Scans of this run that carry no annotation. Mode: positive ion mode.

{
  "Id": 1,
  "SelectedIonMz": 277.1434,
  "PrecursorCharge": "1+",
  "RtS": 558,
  "data": [[149.0235, 999], [105.0699, 646], [277.1433, 631], [131.0856, 612], [107.0856, 584], [123.0803, 532], [217.1228, 505], [245.1172, 467], [121.1014, 442], [259.1696, 363], [203.0701, 349], [179.1069, 347], [119.0855, 342], [149.0964, 333], [175.0760, 331], [199.1117, 314], [157.1016, 299], [171.1168, 299]]
}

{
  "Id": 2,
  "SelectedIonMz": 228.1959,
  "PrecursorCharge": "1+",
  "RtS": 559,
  "data": [[95.0854, 999], [109.1010, 655], [175.1479, 619], [81.0699, 402], [83.0855, 318], [97.1010, 280], [193.1584, 246], [133.1009, 219], [119.0853, 189], [93.0698, 126], [147.1166, 118], [111.0802, 109], [151.1479, 103], [228.1955, 94], [97.0646, 87], [137.0959, 86], [123.1166, 86], [107.0854, 80]]
}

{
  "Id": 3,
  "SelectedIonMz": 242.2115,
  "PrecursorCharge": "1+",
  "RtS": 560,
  "data": [[242.2114, 999], [210.1853, 277], [95.0855, 252], [109.1012, 162], [81.0701, 152], [175.1482, 136], [225.1850, 108], [83.0857, 105], [227.2245, 97], [133.1012, 91], [93.0699, 88], [119.0856, 65], [86.0601, 53], [147.1169, 51], [193.1587, 51], [107.0856, 48], [97.1012, 44], [105.0699, 37]]
}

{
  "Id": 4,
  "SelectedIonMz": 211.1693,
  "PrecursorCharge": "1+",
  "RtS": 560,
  "data": [[95.0855, 999], [175.1482, 625], [109.1012, 563], [81.0700, 500], [83.0856, 346], [133.1011, 310], [119.0855, 293], [97.1012, 246], [93.0699, 227], [193.1586, 225], [147.1168, 160], [211.1694, 141], [107.0855, 141], [105.0699, 140], [97.0648, 134], [91.0542, 130], [151.1481, 126], [149.1325, 121]]
}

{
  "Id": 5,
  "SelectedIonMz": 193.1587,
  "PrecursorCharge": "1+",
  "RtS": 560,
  "data": [[193.1586, 999], [175.1483, 924], [95.0856, 432], [133.1012, 371], [119.0856, 315], [81.0701, 277], [109.1013, 248], [93.0700, 214], [149.1326, 187], [147.1169, 184], [107.0856, 183], [105.0700, 167], [91.0543, 126], [135.1168, 123], [121.1012, 114], [120.0526, 96], [79.0545, 91], [97.0649, 73]]
}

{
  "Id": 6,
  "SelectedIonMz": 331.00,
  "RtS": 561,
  "data": [[98.9842, 999], [176.9891, 105], [174.9925, 55], [313.1801, 48], [107.0855, 35], [119.0856, 32], [271.1696, 28], [313.2719, 28], [95.0857, 27], [145.1012, 25], [211.1125, 25], [183.1167, 24], [285.1853, 24], [100.9884, 24], [157.1012, 23], [171.1170, 23], [299.1644, 23], [159.1170, 23]]
}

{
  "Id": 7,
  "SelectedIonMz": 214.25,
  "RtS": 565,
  "data": [[102.0009, 999], [214.2530, 215]]
}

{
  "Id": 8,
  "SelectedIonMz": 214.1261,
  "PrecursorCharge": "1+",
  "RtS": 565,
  "data": [[102.0009, 999], [214.1261, 492]]
}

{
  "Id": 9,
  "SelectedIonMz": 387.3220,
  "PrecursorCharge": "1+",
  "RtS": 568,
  "data": [[115.0867, 999], [369.3117, 115], [351.3008, 102], [116.0707, 84], [387.3218, 61], [333.2895, 37], [141.0657, 26], [133.0966, 25], [370.2955, 22], [97.0760, 20], [157.0978, 20]]
}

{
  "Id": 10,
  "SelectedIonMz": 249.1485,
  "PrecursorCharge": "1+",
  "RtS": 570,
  "data": [[249.1485, 999], [147.0804, 126], [193.0859, 73], [175.0752, 51], [119.0855, 46], [231.1382, 43], [165.0910, 36], [221.1536, 35], [161.0420, 17], [217.1225, 17], [171.1168, 15], [175.0577, 15], [133.1011, 13], [173.1324, 12], [215.1067, 11], [189.1276, 10], [231.1731, 10], [203.1427, 10]]
}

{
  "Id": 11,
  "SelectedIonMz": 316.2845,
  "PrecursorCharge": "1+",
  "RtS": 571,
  "data": [[81.0701, 999], [95.0856, 951], [97.1013, 789], [83.0857, 785], [245.2261, 684], [263.2369, 650], [109.1012, 647], [298.2469, 471], [123.1169, 379], [299.2574, 369], [147.1167, 353], [133.1012, 352], [111.1168, 337], [141.1274, 331], [155.1430, 319], [107.0855, 318], [161.1325, 299], [121.1012, 288]]
}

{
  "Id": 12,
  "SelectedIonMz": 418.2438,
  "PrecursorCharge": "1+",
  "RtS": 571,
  "data": [[201.1121, 999], [129.0546, 509], [111.0441, 364], [147.0652, 318], [401.2173, 289], [183.1016, 250], [101.0597, 182], [329.1593, 123], [255.1588, 59], [83.0493, 35], [311.1484, 32]]
}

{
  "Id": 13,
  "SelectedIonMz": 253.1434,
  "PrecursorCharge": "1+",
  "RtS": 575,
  "data": [[179.1067, 999], [221.1175, 415], [137.0598, 333], [165.0547, 316], [193.1223, 271], [109.1013, 214], [95.0855, 207], [203.1794, 186], [133.1011, 166], [195.1377, 156], [107.0855, 154], [119.0856, 142], [137.0961, 138], [121.1013, 132], [81.0700, 124], [221.1531, 120], [147.1169, 115], [161.0964, 110]]
}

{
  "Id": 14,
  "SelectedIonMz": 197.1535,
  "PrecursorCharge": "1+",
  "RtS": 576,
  "data": [[197.1536, 999], [123.0804, 136], [95.0856, 102], [127.0753, 96], [151.1482, 52], [141.0909, 47], [97.1012, 44], [109.1012, 43], [83.0857, 43], [109.0648, 42], [81.0701, 35], [83.0493, 28], [126.0676, 15], [85.0650, 7], [179.1429, 7], [123.1166, 7], [79.0544, 7], [137.0961, 6]]
}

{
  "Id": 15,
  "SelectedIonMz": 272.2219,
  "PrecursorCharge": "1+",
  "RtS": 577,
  "data": [[240.1958, 999], [194.1903, 191], [177.1637, 156], [95.0855, 131], [121.1011, 105], [195.1743, 86], [81.0700, 69], [97.1012, 54], [109.1011, 52], [187.1481, 51], [107.0855, 51], [135.1168, 49], [83.0856, 42], [222.1852, 40], [212.2008, 34], [138.1276, 31], [93.0699, 31], [111.0803, 25]]
}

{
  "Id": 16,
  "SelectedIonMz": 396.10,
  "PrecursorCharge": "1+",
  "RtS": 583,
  "data": [[185.1537, 999], [96.0808, 55], [119.0856, 31], [378.2786, 27], [136.0758, 24], [81.0701, 21], [89.0598, 21]]
}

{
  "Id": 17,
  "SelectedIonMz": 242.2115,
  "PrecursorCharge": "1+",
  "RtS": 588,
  "data": [[95.0856, 999], [189.1638, 958], [97.1012, 724], [109.1012, 699], [81.0701, 627], [83.0857, 482], [207.1745, 471], [123.1169, 390], [133.1012, 315], [242.2115, 259], [107.0856, 221], [121.1013, 211], [125.0962, 207], [147.1169, 203], [111.1169, 187], [119.0856, 178], [93.0699, 150], [151.1118, 147]]
}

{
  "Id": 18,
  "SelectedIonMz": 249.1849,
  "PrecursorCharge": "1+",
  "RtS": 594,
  "data": [[249.1849, 999], [213.1639, 350], [231.1745, 216], [203.1795, 145], [163.1482, 139], [147.1169, 120], [173.1325, 110], [189.1639, 107], [133.1012, 106], [207.1745, 93], [107.0856, 85], [161.1326, 80], [177.1639, 78], [171.1169, 76], [95.0856, 71], [165.1274, 71], [121.1012, 68], [221.1902, 66]]
}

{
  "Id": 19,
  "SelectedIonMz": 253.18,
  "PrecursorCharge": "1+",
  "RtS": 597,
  "data": [[197.1172, 999], [141.0546, 424], [113.0961, 288], [85.1013, 231], [253.1806, 210], [179.1066, 178], [221.1536, 150], [95.0855, 125], [179.1430, 119], [179.0854, 109], [193.1589, 98], [109.1012, 88], [81.0701, 86], [123.0442, 82], [109.0648, 81], [97.0285, 77], [119.0855, 75], [175.1484, 72]]
}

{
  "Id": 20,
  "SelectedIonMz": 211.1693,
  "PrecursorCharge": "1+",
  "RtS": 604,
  "data": [[95.0856, 999], [211.1693, 927], [123.0805, 660], [109.1012, 655], [97.1012, 407], [165.1639, 346], [141.0910, 320], [123.1168, 315], [83.0857, 256], [81.0701, 246], [99.0805, 179], [127.0754, 151], [85.1013, 137], [140.0832, 128], [109.0649, 122], [137.0961, 119], [95.0492, 115], [113.0597, 108]]
}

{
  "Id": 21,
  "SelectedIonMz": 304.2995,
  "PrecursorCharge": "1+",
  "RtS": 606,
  "data": [[304.2993, 999], [91.0542, 393], [212.2373, 231]]
}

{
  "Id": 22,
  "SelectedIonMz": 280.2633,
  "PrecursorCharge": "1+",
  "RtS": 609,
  "data": [[95.0857, 999], [81.0701, 805], [245.2266, 700], [109.1013, 628], [263.2369, 599], [83.0858, 415], [97.1013, 411], [133.1013, 385], [280.2636, 383], [123.1170, 311], [121.1012, 298], [119.0857, 279], [147.1170, 268], [149.0235, 265], [220.1421, 254], [161.1328, 251], [150.0268, 237], [93.0700, 236]]
}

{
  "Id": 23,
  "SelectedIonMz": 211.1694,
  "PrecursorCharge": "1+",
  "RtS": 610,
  "data": [[127.0754, 999], [211.1694, 979], [109.1013, 492], [109.0649, 395], [165.1640, 388], [81.0701, 376], [95.0856, 342], [123.1169, 292], [83.0857, 241], [98.9842, 207], [85.1013, 164], [123.0806, 143], [85.0650, 137], [97.1013, 130], [95.0492, 76], [113.0597, 76], [111.1169, 68], [141.0910, 56]]
}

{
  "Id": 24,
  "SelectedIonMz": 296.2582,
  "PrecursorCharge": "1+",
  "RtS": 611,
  "data": [[279.2316, 999], [95.0856, 584], [81.0701, 560], [109.1013, 372], [121.1013, 234], [135.1168, 225], [261.2213, 218], [125.0962, 207], [107.0857, 198], [123.1168, 198], [93.0700, 170], [83.0857, 138], [243.2106, 128], [153.1275, 117], [137.1325, 116], [149.1325, 116], [97.1012, 114], [79.0544, 112]]
}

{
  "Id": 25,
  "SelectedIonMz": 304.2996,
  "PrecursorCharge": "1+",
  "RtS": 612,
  "data": [[304.2995, 999], [91.0543, 156], [212.2374, 101], [80.0498, 7], [95.0856, 5]]
}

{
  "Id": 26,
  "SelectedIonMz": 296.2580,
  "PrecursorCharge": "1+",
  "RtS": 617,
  "data": [[279.2314, 999], [153.1273, 723], [95.0855, 499], [81.0700, 483], [135.1167, 435], [109.1011, 367], [121.1011, 367], [261.2211, 355], [107.0855, 338], [93.0699, 320], [83.0856, 278], [243.2106, 198], [233.2263, 197], [123.1167, 183], [296.2597, 155], [79.0544, 146], [149.1324, 136], [141.1273, 120]]
}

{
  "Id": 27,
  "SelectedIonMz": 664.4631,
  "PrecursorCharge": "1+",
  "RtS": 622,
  "data": [[89.0598, 999], [133.0859, 756], [277.2162, 391], [233.1903, 301], [87.0441, 247], [121.0648, 236], [177.1120, 235], [147.0805, 151], [647.4407, 131], [165.0911, 127], [664.4692, 111], [131.0708, 95], [149.0962, 71], [321.2424, 69], [447.3464, 59], [175.0967, 56], [221.1382, 51], [209.1170, 51]]
}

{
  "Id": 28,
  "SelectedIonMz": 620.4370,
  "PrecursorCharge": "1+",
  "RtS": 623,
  "data": [[89.0598, 999], [133.0859, 721], [277.2159, 467], [233.1901, 323], [121.0648, 245], [177.1123, 230], [87.0442, 198], [165.0912, 192], [603.4105, 187], [147.0804, 159], [321.2427, 87], [620.4404, 85], [491.2832, 84], [131.0705, 83], [342.3146, 81], [149.0960, 78], [209.1172, 74], [447.3486, 66]]
}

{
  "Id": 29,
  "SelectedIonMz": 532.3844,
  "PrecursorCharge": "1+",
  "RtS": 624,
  "data": [[89.0598, 999], [133.0860, 765], [121.0648, 466], [277.2160, 446], [233.1901, 339], [403.2328, 330], [165.0911, 318], [515.3582, 318], [177.1123, 212], [147.0805, 142], [209.1174, 139], [321.2424, 116], [87.0442, 105], [532.3840, 52], [315.1805, 47], [149.0964, 45], [221.1389, 41], [93.0699, 41]]
}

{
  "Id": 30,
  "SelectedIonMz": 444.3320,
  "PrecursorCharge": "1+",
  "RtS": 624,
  "data": [[315.1799, 999], [121.0647, 813], [89.0597, 797], [133.0858, 638], [165.0909, 550], [427.3051, 255], [209.1171, 218], [277.2157, 197], [233.1898, 195], [147.0803, 131], [177.1123, 109], [93.0698, 83], [227.1277, 55], [87.0441, 39], [271.1534, 39], [149.0960, 28], [321.2418, 26], [119.0490, 25]]
}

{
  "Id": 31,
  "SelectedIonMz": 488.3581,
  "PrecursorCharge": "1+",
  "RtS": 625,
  "data": [[89.0598, 999], [359.2067, 739], [133.0859, 684], [121.0648, 617], [165.0911, 473], [277.2160, 419], [471.3316, 378], [233.1900, 302], [177.1124, 214], [209.1174, 177], [147.0805, 155], [87.0442, 86], [271.1539, 65], [321.2418, 64], [93.0700, 57], [315.1794, 39], [149.0962, 30], [488.3531, 29]]
}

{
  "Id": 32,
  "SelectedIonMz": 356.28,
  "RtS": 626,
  "data": [[227.1279, 999], [121.0648, 652], [165.0911, 506], [89.0598, 277], [133.0859, 174], [93.0699, 73], [139.0753, 70], [209.1172, 40], [147.0804, 37], [183.1017, 23], [95.0491, 23]]
}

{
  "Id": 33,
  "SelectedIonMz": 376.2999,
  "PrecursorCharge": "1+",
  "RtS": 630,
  "data": [[129.0182, 999], [185.0808, 462], [157.0132, 72], [259.1535, 68], [139.0025, 38], [95.0854, 24], [111.0077, 23]]
}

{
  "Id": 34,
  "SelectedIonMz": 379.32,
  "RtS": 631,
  "data": [[379.3190, 999], [129.0183, 712], [130.0217, 275], [185.0809, 266], [186.0843, 260], [260.1573, 53], [157.0133, 49], [139.0026, 28], [158.0167, 26], [361.2562, 24], [259.1534, 20], [111.0077, 15]]
}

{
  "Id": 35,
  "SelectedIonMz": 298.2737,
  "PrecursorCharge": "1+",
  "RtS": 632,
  "data": [[95.0856, 999], [81.0701, 883], [155.1431, 645], [109.1014, 605], [245.2264, 490], [97.1012, 487], [263.2372, 458], [83.0857, 438], [85.1013, 369], [123.1168, 351], [281.2478, 303], [133.1011, 275], [111.1169, 262], [119.0855, 242], [137.1326, 226], [121.1012, 221], [149.1326, 197], [93.0699, 175]]
}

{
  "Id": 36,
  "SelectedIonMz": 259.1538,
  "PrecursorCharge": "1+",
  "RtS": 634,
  "data": [[129.0183, 999], [185.0811, 105], [83.0857, 41], [97.1013, 34]]
}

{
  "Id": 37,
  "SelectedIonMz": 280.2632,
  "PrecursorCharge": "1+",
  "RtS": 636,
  "data": [[95.0855, 999], [81.0700, 928], [245.2263, 736], [109.1012, 686], [263.2369, 673], [83.0856, 517], [280.2621, 430], [97.1012, 385], [133.1012, 382], [149.0234, 355], [150.0267, 352], [121.1012, 344], [123.1169, 323], [147.1168, 301], [119.0856, 285], [161.1325, 264], [93.0699, 261], [107.0855, 234]]
}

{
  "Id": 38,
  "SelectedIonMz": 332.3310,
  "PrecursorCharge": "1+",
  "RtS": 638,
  "data": [[332.3308, 999], [91.0542, 306], [240.2686, 190], [279.2317, 19], [95.0855, 15], [81.0700, 14], [141.1273, 13], [121.1012, 11], [119.0855, 10], [109.1013, 9], [123.1166, 7]]
}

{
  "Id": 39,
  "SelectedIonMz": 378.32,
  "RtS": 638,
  "data": [[378.3157, 999], [129.0182, 183], [185.0808, 145], [228.2040, 43], [259.1535, 28], [227.2005, 21], [157.0134, 15], [139.0023, 5]]
}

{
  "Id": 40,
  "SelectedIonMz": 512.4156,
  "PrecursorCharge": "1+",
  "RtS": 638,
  "data": [[89.0598, 999], [133.0860, 716], [85.1013, 258], [177.1122, 221], [495.3893, 202], [327.2013, 146], [111.1170, 64], [301.2736, 56], [117.0910, 54], [99.1169, 53], [97.1013, 53], [283.1752, 46], [257.2473, 44], [87.0442, 43], [221.1383, 37], [447.3469, 36], [113.1325, 33], [239.1493, 30]]
}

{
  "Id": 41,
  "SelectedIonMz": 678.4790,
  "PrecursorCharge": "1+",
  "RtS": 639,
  "data": [[89.0598, 999], [133.0860, 721], [291.2317, 334], [85.1013, 226], [177.1124, 211], [247.2057, 210], [121.0649, 205], [87.0443, 179], [147.0805, 138], [165.0912, 113], [149.0967, 93], [135.0808, 88], [661.4512, 83], [163.1121, 74], [131.0704, 73], [447.3460, 63], [335.2586, 58], [382.3462, 53]]
}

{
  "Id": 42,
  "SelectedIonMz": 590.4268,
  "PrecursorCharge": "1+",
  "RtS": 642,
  "data": [[89.0598, 999], [133.0860, 768], [121.0648, 440], [291.2316, 313], [165.0912, 243], [177.1122, 226], [149.0962, 188], [135.0803, 184], [147.0805, 154], [573.3992, 154], [85.1013, 142], [247.2059, 141], [87.0442, 124], [447.2580, 118], [462.3175, 109], [103.0753, 105], [270.3155, 104], [209.1171, 102]]
}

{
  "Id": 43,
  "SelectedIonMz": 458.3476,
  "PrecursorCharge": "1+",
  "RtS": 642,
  "data": [[315.1801, 999], [89.0597, 797], [121.0648, 753], [133.0859, 648], [165.0911, 511], [441.3211, 236], [209.1172, 232], [85.1013, 224], [291.2315, 218], [247.2055, 209], [177.1124, 110], [147.0804, 101], [93.0699, 80], [227.1277, 66], [271.1538, 47], [87.0442, 41], [149.0962, 38], [163.1118, 37]]
}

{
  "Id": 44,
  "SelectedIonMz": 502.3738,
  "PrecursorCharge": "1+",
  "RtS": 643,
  "data": [[89.0598, 999], [133.0860, 702], [121.0648, 550], [359.2066, 461], [291.2316, 422], [165.0911, 409], [485.3474, 260], [247.2056, 235], [85.1013, 223], [177.1123, 194], [209.1174, 151], [147.0804, 129], [87.0442, 83], [149.0962, 81], [93.0700, 72], [135.0804, 60], [271.1537, 56], [335.2585, 51]]
}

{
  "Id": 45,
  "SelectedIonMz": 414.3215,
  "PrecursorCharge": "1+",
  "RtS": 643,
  "data": [[271.1537, 999], [121.0648, 653], [89.0597, 482], [165.0910, 450], [133.0859, 248], [85.1013, 224], [209.1172, 121], [93.0699, 78], [397.2949, 73], [177.1122, 67], [247.2055, 63], [147.0804, 59], [291.2314, 54], [183.1015, 46], [227.1277, 28], [91.0542, 22]]
}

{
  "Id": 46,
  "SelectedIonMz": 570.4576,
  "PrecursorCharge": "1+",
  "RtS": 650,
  "data": [[89.0598, 999], [133.0859, 680], [85.1013, 293], [177.1121, 240], [553.4309, 149], [371.2275, 107], [227.2007, 92], [117.0909, 59], [87.0441, 58], [111.1168, 47], [221.1384, 41], [447.3472, 40], [315.2891, 36], [283.1747, 35], [99.1168, 35], [97.1013, 35], [271.2630, 34], [570.4559, 34]]
}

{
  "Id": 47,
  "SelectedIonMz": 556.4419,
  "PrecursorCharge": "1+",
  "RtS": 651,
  "data": [[89.0598, 999], [133.0860, 544], [177.1122, 182], [85.1013, 175], [539.4153, 86], [257.2474, 78], [117.0910, 62], [371.2278, 50], [87.0442, 49], [301.2733, 46], [97.1012, 40], [221.1384, 32], [111.1169, 30], [447.3472, 29], [213.2216, 25], [107.0703, 25], [99.1168, 23], [283.1749, 23]]
}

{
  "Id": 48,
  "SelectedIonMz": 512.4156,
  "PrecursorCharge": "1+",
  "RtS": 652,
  "data": [[89.0598, 999], [133.0859, 560], [85.1013, 177], [177.1122, 162], [495.3891, 118], [327.2012, 85], [257.2475, 72], [117.0910, 54], [301.2732, 40], [87.0441, 39], [97.1012, 39], [111.1168, 31], [221.1383, 30], [99.1168, 28], [213.2213, 23], [283.1748, 23], [169.1951, 21], [447.3463, 21]]
}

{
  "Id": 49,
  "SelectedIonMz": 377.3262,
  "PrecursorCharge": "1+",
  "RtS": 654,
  "data": [[89.0598, 999], [195.1227, 465], [133.0859, 455], [85.1013, 361], [177.1122, 101], [151.0966, 79], [107.0703, 67], [111.1165, 34], [99.1167, 31], [97.1012, 29], [109.1012, 27], [83.0858, 25], [113.1326, 24], [297.2406, 23], [95.0856, 21], [81.0700, 21]]
}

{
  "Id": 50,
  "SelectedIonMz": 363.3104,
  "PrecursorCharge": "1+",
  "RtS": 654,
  "data": [[89.0598, 999], [133.0860, 348], [195.1228, 181], [85.1013, 171], [177.1122, 65], [107.0703, 59], [151.0966, 52], [363.3133, 46], [97.1012, 28]]
}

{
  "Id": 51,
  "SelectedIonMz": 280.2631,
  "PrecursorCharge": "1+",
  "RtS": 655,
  "data": [[95.0856, 999], [263.2368, 927], [81.0701, 849], [109.1012, 710], [280.2631, 695], [245.2263, 595], [83.0857, 565], [97.1012, 466], [123.1168, 355], [121.1012, 302], [135.1167, 274], [147.1169, 246], [133.1012, 241], [149.1325, 238], [107.0856, 218], [93.0700, 216], [163.1482, 214], [161.1326, 205]]
}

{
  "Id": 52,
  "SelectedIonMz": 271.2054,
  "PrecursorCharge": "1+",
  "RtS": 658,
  "data": [[271.2053, 999], [187.1117, 347], [215.1432, 64], [109.1012, 32], [159.1168, 26], [229.1587, 25], [253.1952, 24], [201.1273, 22], [159.0807, 18], [173.0960, 13], [256.1819, 12], [161.0960, 12], [197.1328, 11], [243.2113, 10], [243.1751, 9], [169.1015, 9], [145.0650, 9], [183.1164, 9]]
}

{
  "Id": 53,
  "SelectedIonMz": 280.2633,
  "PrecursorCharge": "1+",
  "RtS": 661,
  "data": [[95.0856, 999], [81.0701, 818], [263.2369, 677], [280.2628, 634], [109.1012, 623], [245.2263, 607], [83.0856, 479], [97.1012, 369], [123.1168, 349], [121.1012, 277], [133.1011, 272], [147.1168, 262], [119.0857, 249], [161.1327, 226], [93.0698, 220], [107.0855, 216], [135.1168, 206], [114.0913, 187]]
}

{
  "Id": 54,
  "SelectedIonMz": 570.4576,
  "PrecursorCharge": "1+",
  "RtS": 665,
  "data": [[89.0598, 999], [133.0859, 618], [177.1123, 202], [227.2007, 150], [85.1013, 139], [553.4328, 102], [371.2280, 90], [87.0441, 66], [271.2633, 65], [117.0912, 64], [315.2892, 51], [97.1012, 50], [237.0795, 45], [83.0856, 40], [221.1384, 38], [90.0549, 38], [111.1168, 36], [447.3463, 29]]
}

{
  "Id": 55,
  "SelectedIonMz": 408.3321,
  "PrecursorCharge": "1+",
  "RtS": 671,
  "data": [[117.0546, 999], [89.0597, 289], [223.1183, 198], [85.1014, 121], [195.1232, 97], [133.0864, 45], [163.0963, 38], [206.9411, 28], [391.3019, 26], [161.0805, 24], [87.0443, 24]]
}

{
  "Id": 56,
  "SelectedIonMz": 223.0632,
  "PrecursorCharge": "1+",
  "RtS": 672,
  "data": [[223.0636, 999], [149.0239, 425], [169.1661, 303], [82.8721, 249], [176.1481, 243]]
}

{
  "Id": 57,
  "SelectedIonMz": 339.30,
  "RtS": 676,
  "data": [[321.2901, 999], [339.3029, 797], [95.0856, 395], [109.1013, 380], [81.0700, 355], [304.2631, 279], [123.1168, 244], [149.1329, 192], [97.1013, 187], [305.2471, 173], [137.1325, 166], [83.0857, 158], [121.1017, 153], [107.0856, 139], [135.1170, 137], [197.1654, 128], [163.1485, 125], [177.1641, 99]]
}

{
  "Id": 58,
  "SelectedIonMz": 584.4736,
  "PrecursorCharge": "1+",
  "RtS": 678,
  "data": [[89.0598, 999], [133.0859, 647], [177.1121, 239], [85.1013, 163], [567.4470, 119], [371.2276, 92], [285.2781, 90], [117.0910, 56], [97.1012, 55], [329.3054, 48], [283.1760, 40], [87.0441, 39], [221.1382, 38], [83.0858, 35], [447.3475, 32], [131.0706, 31], [111.1169, 31], [584.4730, 27]]
}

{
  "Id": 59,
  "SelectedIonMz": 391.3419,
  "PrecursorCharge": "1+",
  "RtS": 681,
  "data": [[89.0598, 999], [133.0859, 363], [195.1226, 207], [85.1013, 165], [107.0703, 68], [177.1123, 65], [151.0965, 58], [391.3456, 46], [97.1012, 27], [83.0858, 26]]
}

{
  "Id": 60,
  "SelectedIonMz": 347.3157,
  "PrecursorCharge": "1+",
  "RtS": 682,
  "data": [[89.0598, 999], [151.0965, 331], [133.0859, 194], [85.1013, 157], [107.0704, 57], [297.2571, 36], [83.0858, 30], [97.1011, 25]]
}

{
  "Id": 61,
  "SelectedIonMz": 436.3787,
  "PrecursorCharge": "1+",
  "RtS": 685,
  "data": [[154.1226, 999], [172.1332, 937], [109.1012, 180], [137.0960, 60], [95.0854, 46], [119.0859, 43], [418.3681, 38], [136.1119, 35], [111.1166, 30], [81.0699, 26], [93.0698, 20]]
}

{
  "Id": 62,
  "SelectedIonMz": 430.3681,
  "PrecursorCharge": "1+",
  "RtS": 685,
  "data": [[93.0700, 999], [133.1012, 964], [151.1119, 692], [430.3657, 598], [168.1385, 450], [110.0964, 176], [95.0856, 156], [109.1013, 119], [150.1279, 112], [81.0700, 106], [98.0965, 104], [107.0855, 100], [263.2361, 94], [105.0699, 72], [121.1011, 42], [149.0959, 39], [245.2254, 36], [91.0542, 34]]
}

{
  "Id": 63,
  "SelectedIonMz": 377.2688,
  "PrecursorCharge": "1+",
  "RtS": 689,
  "data": [[261.1849, 999], [345.2430, 546], [135.1168, 236], [191.1070, 229], [231.1588, 221], [85.0649, 132], [289.2160, 130], [153.1275, 119], [81.0700, 101], [203.1438, 83], [93.0699, 54], [165.1280, 45], [107.0855, 42], [109.1015, 41], [317.2480, 40], [95.0855, 40], [83.0854, 39], [145.1013, 37]]
}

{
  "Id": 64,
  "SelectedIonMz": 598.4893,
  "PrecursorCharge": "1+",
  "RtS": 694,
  "data": [[89.0599, 999], [133.0858, 518], [85.1015, 191], [177.1128, 104], [581.4637, 84], [299.2936, 74], [465.3583, 56], [87.0439, 54], [491.3049, 53], [221.1387, 51], [388.9718, 50], [517.6623, 50], [188.7968, 46], [111.1167, 44]]
}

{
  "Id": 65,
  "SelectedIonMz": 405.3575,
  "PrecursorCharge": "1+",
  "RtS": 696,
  "data": [[89.0598, 999], [133.0860, 348], [195.1227, 214], [85.1014, 171], [151.0969, 77], [177.1119, 60], [107.0703, 31], [97.1014, 25], [83.0857, 25], [111.1172, 21]]
}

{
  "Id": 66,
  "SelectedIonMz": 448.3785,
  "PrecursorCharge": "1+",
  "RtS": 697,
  "data": [[186.1489, 999], [448.3803, 378], [154.1226, 351], [109.1012, 89], [416.3517, 52], [95.0854, 41], [81.0699, 41], [137.0961, 23], [119.0854, 21]]
}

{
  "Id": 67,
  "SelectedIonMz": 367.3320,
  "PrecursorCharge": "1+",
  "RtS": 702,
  "data": [[367.3350, 999], [349.3227, 466], [332.2960, 178], [333.2776, 170], [109.1012, 164], [95.0855, 164], [81.0699, 148], [225.1973, 72], [208.1694, 67], [137.1320, 52], [107.0854, 52], [123.1170, 50], [121.1013, 50], [350.3052, 45], [297.0470, 42], [168.1748, 41], [236.2010, 37], [97.1012, 35]]
}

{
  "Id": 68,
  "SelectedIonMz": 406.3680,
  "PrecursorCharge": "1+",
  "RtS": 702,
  "data": [[93.0700, 999], [256.2634, 947], [133.1012, 802], [151.1117, 489], [168.1380, 249], [142.1229, 65], [365.2864, 57], [150.1282, 56], [142.1588, 42], [81.0700, 41], [105.0699, 40], [110.0965, 39], [125.0958, 37], [124.1126, 36], [91.0544, 32], [98.1141, 31]]
}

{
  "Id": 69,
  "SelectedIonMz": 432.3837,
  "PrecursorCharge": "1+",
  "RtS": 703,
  "data": [[93.0699, 999], [133.1012, 799], [151.1118, 647], [168.1383, 397], [110.0965, 175], [282.2790, 173], [432.3856, 160], [150.1278, 158], [98.0964, 143], [81.0700, 92], [107.0856, 88], [91.0542, 72], [105.0700, 65], [109.1014, 56], [265.2532, 48], [97.1012, 45], [247.2418, 39], [83.0856, 38]]
}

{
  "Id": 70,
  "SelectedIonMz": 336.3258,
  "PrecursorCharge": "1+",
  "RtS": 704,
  "data": [[95.0856, 999], [81.0701, 808], [109.1014, 754], [319.2990, 730], [83.0857, 577], [97.1012, 558], [301.2886, 490], [121.1014, 416], [336.3252, 389], [135.1168, 275], [123.1169, 272], [93.0699, 252], [161.1323, 241], [107.0856, 225], [111.1166, 211], [133.1011, 204], [149.1326, 202], [147.1169, 198]]
}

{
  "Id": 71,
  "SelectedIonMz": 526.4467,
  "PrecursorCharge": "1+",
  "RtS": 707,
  "data": [[90.0550, 999], [298.2372, 405], [209.1897, 160], [316.2486, 157], [227.2010, 124], [238.2170, 57], [109.1012, 57], [95.0854, 55], [97.1012, 55], [191.1797, 53], [121.1011, 52], [111.1171, 42], [135.1168, 41], [266.2110, 41], [81.0698, 22]]
}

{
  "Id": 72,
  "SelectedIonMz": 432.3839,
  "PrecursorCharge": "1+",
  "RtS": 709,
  "data": [[93.0699, 999], [133.1012, 753], [151.1118, 615], [168.1383, 444], [432.3836, 241], [110.0963, 176], [282.2783, 156], [150.1278, 121], [107.0854, 79], [81.0700, 77], [91.0543, 74], [105.0698, 71], [98.0965, 65], [95.0857, 55], [109.1012, 52], [265.2521, 51], [97.1013, 44], [247.2422, 42]]
}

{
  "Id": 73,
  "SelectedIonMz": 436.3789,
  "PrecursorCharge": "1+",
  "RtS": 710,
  "data": [[172.1333, 999], [140.1071, 463], [95.0856, 150], [97.1013, 80], [123.0805, 33], [112.1122, 29], [81.0699, 20]]
}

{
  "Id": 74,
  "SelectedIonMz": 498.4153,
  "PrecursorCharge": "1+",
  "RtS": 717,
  "data": [[133.1013, 999], [481.3890, 746], [151.1118, 740], [81.0700, 639], [93.0699, 530], [109.1012, 508], [95.0855, 459], [263.2368, 432], [245.2259, 415], [299.2585, 402], [123.1170, 400], [83.0858, 360], [97.1011, 244], [107.0855, 236], [169.1224, 226], [234.1860, 215], [111.1170, 186], [147.1165, 186]]
}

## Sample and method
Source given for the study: environmental samples
Mass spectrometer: Q Exactive
Setting: coral reef, Moorea
Extract: solid-phase extraction (PPL)
Material: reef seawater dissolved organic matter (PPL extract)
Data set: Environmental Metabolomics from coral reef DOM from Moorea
